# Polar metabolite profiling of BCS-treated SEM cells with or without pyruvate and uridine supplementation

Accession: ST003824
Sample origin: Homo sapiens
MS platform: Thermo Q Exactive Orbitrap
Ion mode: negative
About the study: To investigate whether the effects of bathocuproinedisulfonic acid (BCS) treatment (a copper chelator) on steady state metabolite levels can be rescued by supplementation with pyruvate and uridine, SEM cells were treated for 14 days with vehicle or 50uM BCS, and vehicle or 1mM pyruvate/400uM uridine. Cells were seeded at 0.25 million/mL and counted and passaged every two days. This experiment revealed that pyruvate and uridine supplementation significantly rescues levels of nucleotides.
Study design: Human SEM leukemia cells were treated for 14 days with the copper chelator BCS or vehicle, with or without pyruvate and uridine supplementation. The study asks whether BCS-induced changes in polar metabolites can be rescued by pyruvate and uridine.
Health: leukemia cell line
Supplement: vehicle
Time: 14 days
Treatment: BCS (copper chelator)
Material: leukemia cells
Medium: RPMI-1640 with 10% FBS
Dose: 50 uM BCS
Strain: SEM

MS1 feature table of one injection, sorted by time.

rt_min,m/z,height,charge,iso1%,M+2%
9.77,100.988,5.9e4,-,-,-
9.79,350.073,1.4e5,-,-,-
9.79,436.081,1.1e5,1,40,-
9.80,78.959,6.8e5,-,-,-
9.80,87.045,3.7e5,-,-,-
9.80,130.051,3.1e5,-,-,-
9.80,134.047,2.5e5,-,-,-
9.80,277.144,1.4e5,1,22,-
9.80,86.025,6.8e4,-,-,-
9.80,733.186,6.3e4,-,-,-
9.80,351.093,6.0e4,-,-,-
9.80,312.085,5.6e4,-,-,-
9.82,168.043,1.0e6,-,-,-
9.82,435.078,6.3e5,-,-,-
9.82,122.985,4.2e5,-,-,-
9.82,280.035,2.9e5,-,-,-
9.82,337.094,2.3e5,1,13,-
9.82,242.080,2.2e5,-,-,-
9.82,88.040,1.2e5,-,-,-
9.82,131.082,8.1e4,-,-,-
9.82,159.030,7.6e4,-,-,-
9.82,112.040,5.6e4,-,-,-
9.84,427.125,5.8e4,-,-,-
9.84,137.041,1.3e6,-,-,-
9.84,132.030,1.1e6,-,-,-
9.84,152.012,2.9e5,-,-,-
9.84,218.035,2.6e5,-,-,-
9.84,136.040,1.6e5,-,-,-
9.84,95.962,1.4e5,-,-,-
9.84,228.064,1.3e5,-,-,-
9.84,150.002,1.2e5,-,-,-
9.84,220.032,8.9e4,-,-,-
9.84,249.170,7.9e4,-,-,-
9.84,568.130,6.8e4,-,-,-
9.84,177.092,6.6e4,-,-,-
9.84,220.147,6.2e4,-,-,-
9.86,550.116,1.9e5,-,-,-
9.87,175.017,1.2e6,-,-,-
9.87,175.018,9.9e5,-,-,-
9.87,534.121,9.3e5,-,-,-
9.87,358.046,8.0e5,-,-,-
9.87,175.086,7.0e5,-,-,-
9.87,218.030,5.7e5,-,-,-
9.87,373.039,5.0e5,-,-,-
9.87,175.034,4.8e5,-,-,-
9.87,392.052,4.0e5,-,-,-
9.87,127.999,3.1e5,-,-,-
9.87,259.984,2.4e5,-,-,-
9.87,138.986,2.3e5,-,-,-
9.87,426.937,2.2e5,-,-,-
9.87,175.039,2.2e5,-,-,-
9.87,358.091,2.0e5,-,-,-
9.87,178.032,1.7e5,-,-,-
9.87,166.054,1.7e5,-,-,-
9.87,253.002,1.5e5,-,-,-
9.87,361.022,1.3e5,-,-,-
9.87,406.008,1.3e5,-,-,-
9.87,260.992,1.1e5,-,-,-
9.87,205.035,7.5e4,-,-,-
9.87,226.049,7.3e4,-,-,-
9.87,295.885,5.7e4,-,-,-
9.87,90.028,5.7e4,-,-,-
9.87,160.061,5.6e4,-,-,-
9.87,135.971,5.5e4,-,-,-
9.89,197.977,2.1e5,-,-,-
9.89,374.086,1.8e5,1,16,-
9.89,184.038,1.1e5,-,-,-
9.89,113.061,8.3e4,-,-,-
9.89,116.983,8.0e4,-,-,-
9.89,392.095,6.8e4,-,-,-
9.89,343.092,6.1e4,-,-,-
9.89,93.001,5.8e4,-,-,-
9.89,303.044,5.6e4,-,-,-
9.92,686.124,6.5e5,1,27,13
9.92,689.128,1.1e5,-,-,-
9.92,869.192,9.7e4,-,-,-
9.92,334.125,8.2e4,-,-,-
9.92,96.009,8.1e4,-,-,-
9.92,412.064,7.5e4,-,-,-
9.92,199.134,6.5e4,-,-,-
9.92,234.158,5.9e4,-,-,-
9.94,300.049,1.3e5,-,-,-
9.94,78.959,5.7e5,-,-,-
9.94,525.036,2.0e5,-,-,-
9.94,354.072,1.9e5,-,-,-
9.94,153.990,1.1e5,-,-,-
9.94,267.072,8.8e4,-,-,-
9.94,213.186,8.6e4,-,-,-
9.94,102.019,8.4e4,-,-,-
9.94,183.103,7.5e4,-,-,-
9.94,100.987,7.5e4,-,-,-
9.94,509.057,7.4e4,-,-,-
9.94,213.149,7.1e4,-,-,-
9.94,236.036,6.4e4,-,-,-
9.94,503.357,5.6e4,-,-,-
9.94,139.004,5.5e4,-,-,-
9.96,566.980,1.0e5,-,-,-
9.96,286.050,7.0e4,-,-,-
9.97,307.064,1.3e6,1,7,5
9.97,251.024,3.3e5,-,-,-
9.97,96.977,1.5e5,-,-,-
9.97,226.083,8.4e4,-,-,-
9.97,248.984,7.4e4,-,-,-
9.97,199.097,6.3e4,-,-,-
9.97,81.046,5.7e4,-,-,-
9.97,382.080,5.6e4,-,-,-
9.99,678.076,1.4e5,-,-,-
9.99,675.072,1.1e6,1,26,16
9.99,123.999,6.7e5,-,-,-
9.99,83.014,6.0e5,-,-,-
9.99,71.014,4.5e5,-,-,-
9.99,306.056,4.3e5,-,-,-
9.99,175.033,2.0e5,-,-,-
9.99,473.080,1.8e5,-,-,-
9.99,198.986,1.6e5,-,-,-
9.99,191.010,1.3e5,-,-,-
9.99,858.141,1.3e5,-,-,-
9.99,192.988,1.1e5,-,-,-
9.99,197.057,1.1e5,-,-,-
9.99,154.003,1.1e5,-,-,-
9.99,252.526,8.6e4,-,-,-
9.99,198.060,8.3e4,-,-,-
9.99,426.041,8.2e4,-,-,-
9.99,260.071,7.7e4,-,-,-
9.99,187.061,7.4e4,-,-,-
9.99,154.995,7.2e4,-,-,-
9.99,489.075,7.1e4,-,-,-
9.99,122.033,5.9e4,-,-,-
9.99,153.946,5.7e4,-,-,-
9.99,249.061,5.7e4,-,-,-
9.99,111.020,5.7e4,-,-,-
10.01,364.037,3.8e5,-,-,-
10.01,683.059,5.9e4,-,-,-
10.02,157.087,1.7e5,-,-,-
10.02,193.035,1.2e5,-,-,-
10.02,389.031,8.0e4,-,-,-
10.02,558.066,7.4e4,-,-,-
10.02,564.111,7.3e4,-,-,-
10.02,526.085,6.3e4,-,-,-
10.02,112.999,5.6e4,-,-,-
10.04,546.098,1.9e5,-,-,-
10.04,697.054,1.4e5,1,28,-
10.04,377.017,7.9e4,-,-,-
10.04,408.032,7.8e4,-,-,-
10.04,197.974,6.7e4,-,-,-
10.04,197.914,6.6e4,-,-,-
10.04,229.012,6.4e4,-,-,-
10.04,446.033,5.9e4,-,-,-
10.06,431.076,3.4e5,-,-,-
10.06,371.019,1.4e5,-,-,-
10.07,475.066,3.2e5,1,18,-
10.07,191.010,2.4e5,-,-,-
10.07,323.015,8.3e4,-,-,-
10.07,365.084,7.9e4,-,-,-
10.07,403.027,6.9e4,-,-,-
10.09,164.056,4.1e5,-,-,-
10.09,129.014,1.6e5,-,-,-
10.09,257.981,1.4e5,1,11,-
10.09,385.015,1.4e5,-,-,-
10.09,92.022,1.0e5,-,-,-
10.09,412.049,8.8e4,-,-,-
10.09,275.041,7.1e4,-,-,-
10.09,432.079,7.1e4,-,-,-
10.09,341.026,6.7e4,-,-,-
10.09,386.979,6.1e4,-,-,-
10.09,185.987,5.9e4,-,-,-
10.09,404.990,5.7e4,-,-,-
10.09,81.046,5.5e4,-,-,-
10.09,259.022,5.5e4,-,-,-
10.11,598.036,7.5e4,-,-,-
10.12,95.980,2.1e5,-,-,-
10.12,405.029,2.1e5,-,-,-
10.12,339.057,2.1e5,-,-,-
10.12,584.124,2.0e5,-,-,-
10.12,129.030,9.8e4,-,-,-
10.12,602.134,9.1e4,-,-,-
10.12,152.035,9.0e4,-,-,-
10.12,441.069,8.8e4,-,-,-
10.12,313.004,8.6e4,-,-,-
10.12,366.970,6.8e4,-,-,-
10.12,223.134,6.6e4,-,-,-
10.12,235.026,6.2e4,-,-,-
10.14,413.066,5.8e4,-,-,-
10.14,83.014,9.4e5,-,-,-
10.14,443.013,6.9e5,1,18,-
10.14,420.071,6.8e5,1,32,-
10.14,71.014,6.4e5,-,-,-
10.14,130.998,3.9e5,-,-,-
10.14,131.023,2.6e5,-,-,-
10.14,129.023,1.4e5,-,-,-
10.14,208.046,1.3e5,-,-,-
10.14,381.013,1.2e5,-,-,-
10.14,599.019,1.2e5,1,36,-
10.14,209.040,9.2e4,-,-,-
10.14,216.020,9.0e4,-,-,-
10.14,116.080,7.0e4,-,-,-
10.14,109.041,6.5e4,-,-,-
10.14,200.174,5.6e4,-,-,-
10.14,448.995,5.5e4,-,-,-
10.14,421.002,5.5e4,-,-,-
10.14,133.087,5.4e4,-,-,-
10.16,402.061,7.6e5,1,28,-
10.16,429.058,6.5e5,1,12,-
10.16,392.035,6.3e5,1,21,-
10.16,520.990,2.4e5,-,-,-
10.16,502.980,1.8e5,-,-,-
10.16,617.032,1.6e5,1,39,-
10.16,409.099,7.6e4,-,-,-
10.16,251.017,7.5e4,-,-,-
10.16,658.039,5.7e4,-,-,-
10.16,409.089,5.5e4,-,-,-
10.17,152.980,2.4e5,-,-,-
10.17,566.114,1.9e5,1,19,-
10.17,346.056,1.7e5,-,-,-
10.17,361.039,1.4e5,1,32,-
10.17,640.032,1.4e5,-,-,-
10.17,86.001,6.6e4,-,-,-
10.19,487.100,1.9e5,-,-,-
10.19,347.043,1.3e6,1,14,2
10.19,390.036,1.1e6,-,-,-
10.19,427.025,7.2e5,1,40,5
10.19,425.003,6.6e5,-,-,-
10.19,364.057,4.7e5,-,-,-
10.19,426.956,4.7e5,1,17,9
10.19,73.029,4.1e5,-,-,-
10.19,346.047,3.0e5,-,-,-
10.19,303.053,2.0e5,-,-,-
10.19,461.023,2.0e5,-,-,-
10.19,395.027,1.6e5,-,-,-
10.19,133.014,1.5e5,-,-,-
10.19,103.040,1.4e5,-,-,-
10.19,447.991,1.2e5,-,-,-
10.19,635.044,1.2e5,-,-,-
10.19,487.021,1.1e5,1,29,-
10.19,173.026,1.1e5,-,-,-
10.19,853.057,1.0e5,-,-,-
10.19,127.076,1.0e5,-,-,-
10.19,539.000,9.4e4,1,43,-
10.19,313.044,9.3e4,-,-,-
10.19,135.971,8.2e4,-,-,-
10.19,423.058,8.1e4,-,-,-
10.19,177.004,7.2e4,-,-,-
10.19,466.001,6.5e4,-,-,-
10.19,399.023,6.5e4,-,-,-
10.19,302.056,6.2e4,-,-,-
10.19,204.999,5.9e4,-,-,-
10.21,441.049,3.1e5,1,16,-
10.22,71.014,5.5e5,-,-,-
10.22,217.016,3.3e5,-,-,-
10.22,147.024,2.9e5,-,-,-
10.22,294.049,2.7e5,1,15,-
10.22,191.012,2.1e5,-,-,-
10.22,481.039,2.0e5,2,38,-
10.22,323.029,2.0e5,-,-,-
10.22,146.982,1.1e5,-,-,-
10.22,190.949,9.9e4,-,-,-
10.22,147.039,9.4e4,-,-,-
10.22,173.082,8.6e4,-,-,-
10.22,145.123,7.3e4,-,-,-
10.22,197.912,5.9e4,-,-,-
10.24,143.108,8.7e5,-,-,-
10.24,302.533,3.0e5,2,23,-
10.24,281.028,1.4e5,-,-,-
10.24,305.051,1.3e5,-,-,-
10.24,177.040,1.0e5,-,-,-
10.24,331.048,6.5e4,-,-,-
10.24,199.134,5.8e4,-,-,-
10.26,381.543,6.8e4,-,-,-
10.27,115.076,7.0e5,-,-,-
10.27,423.039,4.0e5,-,-,-
10.27,361.018,2.1e5,1,6,-
10.27,343.029,2.0e5,-,-,-
10.27,258.038,1.6e5,-,-,-
10.27,294.993,1.5e5,-,-,-
10.27,628.058,1.1e5,-,-,-
10.27,379.029,9.2e4,-,-,-
10.27,191.091,8.5e4,-,-,-
10.27,504.009,8.5e4,-,-,-
10.27,147.078,7.8e4,-,-,-
10.27,135.045,7.6e4,-,-,-
10.27,127.040,7.0e4,-,-,-
10.27,454.571,5.7e4,2,32,-
10.29,505.030,7.4e4,-,-,-
10.29,613.142,2.7e5,1,26,5
10.29,168.991,7.4e4,-,-,-
10.29,113.061,7.0e4,-,-,-
10.29,408.058,6.5e4,-,-,-
10.29,439.012,5.4e4,-,-,-
10.31,253.050,1.1e5,-,-,-
10.32,205.160,1.3e5,-,-,-
10.32,197.913,7.5e4,-,-,-
10.32,820.086,5.9e4,-,-,-
10.32,174.963,5.5e4,-,-,-
10.34,341.073,4.1e5,-,-,-
10.34,424.041,4.0e5,-,-,-
10.34,76.970,3.4e5,-,-,-
10.34,197.977,1.7e5,-,-,-
10.34,93.019,7.4e4,-,-,-
10.34,155.108,5.6e4,-,-,-
10.36,407.027,1.1e6,1,17,-
10.36,406.031,2.7e5,-,-,-
10.37,105.019,1.0e6,-,-,-
10.37,127.004,7.5e5,-,-,-
10.37,755.080,1.6e5,-,-,-
10.37,421.024,1.2e5,-,-,-
10.37,417.052,9.6e4,-,-,-
10.37,440.998,7.6e4,-,-,-
10.37,154.981,6.8e4,-,-,-
10.37,197.973,6.2e4,-,-,-
10.37,365.009,5.9e4,-,-,-
10.39,377.034,6.5e4,-,-,-
10.39,342.076,6.0e4,-,-,-
10.39,423.022,4.8e5,1,15,-
10.39,175.016,1.8e5,-,-,-
10.39,399.043,1.4e5,-,-,-
10.39,187.097,1.2e5,-,-,-
10.39,168.984,7.8e4,-,-,-
10.39,135.986,5.7e4,-,-,-
10.41,415.036,1.3e5,1,18,-
10.41,422.026,1.3e5,-,-,-
10.42,185.118,9.8e4,-,-,-
10.42,197.914,8.4e4,-,-,-
10.44,578.960,1.3e5,-,-,-
10.44,228.996,2.8e5,1,12,-
10.44,437.019,1.2e5,1,10,-
10.44,146.017,1.2e5,-,-,-
10.44,459.001,8.3e4,-,-,-
10.44,122.033,6.8e4,-,-,-
10.47,364.991,3.2e5,-,-,-
10.47,503.054,2.8e5,1,20,-
10.47,257.981,2.3e5,-,-,-
10.47,78.959,1.2e5,-,-,-
10.47,116.035,1.0e5,-,-,-
10.47,175.086,9.9e4,-,-,-
10.47,231.027,9.3e4,-,-,-
10.47,373.039,5.9e4,-,-,-
10.47,253.002,5.7e4,-,-,-
10.47,130.051,5.4e4,-,-,-
10.50,366.068,1.1e5,-,-,-
10.50,288.917,9.8e4,-,-,-
10.50,198.060,9.1e4,-,-,-
10.50,125.002,6.5e4,-,-,-
10.52,127.004,5.6e5,-,-,-
10.52,347.040,3.4e5,1,16,-
10.52,197.977,2.3e5,-,-,-
10.52,71.014,2.3e5,-,-,-
10.52,153.990,6.1e4,-,-,-
10.52,155.071,5.8e4,-,-,-
10.55,140.012,1.3e6,-,-,-
10.55,175.032,2.0e5,-,-,-
10.55,359.043,1.9e5,-,-,-
10.55,351.057,1.9e5,1,17,-
10.55,175.017,1.6e5,-,-,-
10.55,174.964,9.1e4,-,-,-
10.55,278.998,6.8e4,-,-,-
10.55,197.007,6.3e4,-,-,-
10.55,358.046,6.2e4,-,-,-
10.55,338.026,5.6e4,-,-,-
10.57,294.083,1.1e5,-,-,-
10.57,112.988,3.3e5,-,-,-
10.57,381.981,2.3e5,1,9,10
10.57,197.913,9.4e4,-,-,-
10.57,90.971,6.1e4,-,-,-
10.60,123.999,7.4e5,-,-,-
10.60,86.025,9.4e4,-,-,-
10.60,173.045,5.6e4,-,-,-
10.62,78.959,3.2e5,-,-,-
10.62,103.004,2.0e5,-,-,-
10.62,88.988,2.0e5,-,-,-
10.62,175.033,1.1e5,-,-,-
10.62,175.018,9.2e4,-,-,-
10.62,199.097,8.5e4,-,-,-
10.62,237.989,7.8e4,-,-,-
10.62,265.020,7.2e4,-,-,-
10.62,337.041,6.4e4,-,-,-
10.62,342.057,5.9e4,-,-,-
10.62,175.086,5.7e4,-,-,-
10.64,323.062,1.3e5,1,21,-
10.65,365.036,9.1e5,1,12,-
10.65,201.004,4.1e5,-,-,-
10.65,172.025,1.8e5,-,-,-
10.65,259.971,1.0e5,-,-,-
10.65,229.012,9.8e4,-,-,-
10.65,322.045,9.7e4,-,-,-
10.65,381.068,9.6e4,-,-,-
10.65,390.981,8.8e4,-,-,-
10.65,141.092,7.4e4,-,-,-
10.65,410.047,7.0e4,-,-,-
10.65,219.968,5.9e4,-,-,-
10.67,361.022,3.7e5,1,21,-
10.67,390.036,2.5e5,-,-,-
10.67,359.043,2.0e5,-,-,-
10.67,427.054,1.8e5,-,-,-
10.67,174.013,1.5e5,-,-,-
10.67,395.027,1.5e5,1,15,-
10.67,261.109,1.4e5,-,-,-
10.67,392.035,1.1e5,-,-,-
10.67,360.026,1.0e5,-,-,-
10.67,205.052,7.0e4,-,-,-
10.67,366.109,6.8e4,-,-,-
